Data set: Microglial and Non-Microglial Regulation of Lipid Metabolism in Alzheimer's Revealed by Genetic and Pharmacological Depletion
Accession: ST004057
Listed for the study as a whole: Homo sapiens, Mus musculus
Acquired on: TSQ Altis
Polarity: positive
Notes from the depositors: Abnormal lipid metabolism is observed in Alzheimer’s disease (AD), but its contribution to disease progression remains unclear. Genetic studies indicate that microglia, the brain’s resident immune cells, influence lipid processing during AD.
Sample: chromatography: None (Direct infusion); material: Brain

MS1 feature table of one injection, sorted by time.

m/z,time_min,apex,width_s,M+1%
753.7,0.71,7.3e5,4,-
921.5,0.71,4.8e5,18,-
605.2,0.71,4.7e5,268,-
575.9,0.71,4.6e5,5,-
993.7,0.71,4.4e5,3,-
599.1,0.71,4.4e5,11,-
527.2,0.71,4.0e5,18,-
556.9,0.71,4.0e5,8,-
568.9,0.71,4.0e5,8,-
522.1,0.71,4.0e5,20,-
640.4,0.71,3.8e5,17,-
941.8,0.71,3.8e5,264,-
778.2,0.72,8.5e5,7,-
710.4,0.72,5.4e5,263,-
920.1,0.72,5.4e5,13,50
853.5,0.72,5.0e5,288,-
748.6,0.72,4.9e5,22,-
750.7,0.72,4.7e5,8,-
629.1,0.72,4.5e5,11,-
558.2,0.72,4.3e5,18,-
645.2,0.72,4.2e5,17,-
564.4,0.72,4.1e5,11,-
855.0,0.72,4.0e5,6,-
698.6,0.72,4.0e5,4,-
776.5,0.73,8.9e5,281,-
552.5,0.73,4.2e5,5,-
615.4,0.73,3.9e5,259,-
608.5,0.73,3.9e5,5,-
898.5,0.73,3.8e5,275,-
623.0,0.74,5.5e5,11,-
986.8,0.74,3.8e5,6,-
717.5,0.74,5.3e5,13,-
751.5,0.74,5.1e5,278,-
709.5,0.74,4.6e5,29,-
609.1,0.74,4.5e5,11,-
704.7,0.74,4.4e5,11,-
556.2,0.74,4.4e5,12,-
868.4,0.74,3.9e5,278,-
703.1,0.74,3.8e5,9,-
594.9,0.75,7.5e5,7,-
593.1,0.75,7.5e5,16,-
634.9,0.75,5.4e5,10,-
845.6,0.75,4.5e5,296,-
896.4,0.75,4.4e5,27,-
578.3,0.75,4.2e5,3,-
539.4,0.75,4.0e5,6,-
844.9,0.75,3.9e5,4,-
657.5,0.76,6.3e5,27,-
512.5,0.76,6.2e5,3,-
824.8,0.76,5.6e5,5,-
810.7,0.76,5.4e5,6,-
731.1,0.76,5.1e5,10,-
572.6,0.76,4.4e5,6,-
966.6,0.76,4.4e5,14,-
785.0,0.76,4.1e5,6,-
685.1,0.76,3.8e5,262,-
569.3,0.77,7.2e5,41,-
659.4,0.77,5.6e5,8,62
724.1,0.77,5.5e5,4,-
565.9,0.77,4.2e5,3,-
744.2,0.77,4.0e5,5,-
505.2,0.77,4.0e5,20,-
823.0,0.77,3.8e5,3,-
905.6,0.77,3.8e5,26,-
777.9,0.78,5.3e5,2,-
595.9,0.78,5.0e5,10,-
663.5,0.78,4.9e5,8,-
576.4,0.78,4.8e5,5,-
677.7,0.78,4.5e5,13,-
745.3,0.78,4.4e5,2,-
557.1,0.78,4.0e5,16,-
520.9,0.78,4.0e5,7,-
623.9,0.78,3.9e5,7,-
752.7,0.79,5.5e5,5,-
706.4,0.79,5.2e5,266,-
672.8,0.79,3.9e5,10,-
512.2,0.79,8.7e5,15,-
513.3,0.79,6.0e5,5,-
583.5,0.79,5.2e5,3,-
730.7,0.79,5.1e5,3,-
601.4,0.79,4.6e5,4,-
944.0,0.79,4.5e5,6,86
631.6,0.79,4.5e5,7,-
511.2,0.79,4.5e5,7,-
652.1,0.79,4.4e5,5,-
866.8,0.79,4.1e5,5,-
820.0,0.79,3.9e5,4,-
719.0,0.79,3.8e5,12,-
745.6,0.80,5.8e5,263,-
728.1,0.80,5.5e5,3,-
556.8,0.80,4.6e5,5,-
892.4,0.80,4.1e5,6,-
908.5,0.80,3.8e5,16,-
548.9,0.81,4.9e5,9,-
614.5,0.81,4.8e5,20,-
952.4,0.81,4.6e5,32,86
632.5,0.81,4.4e5,15,-
586.4,0.81,4.3e5,21,-
866.4,0.81,4.1e5,299,-
510.1,0.81,4.0e5,15,-
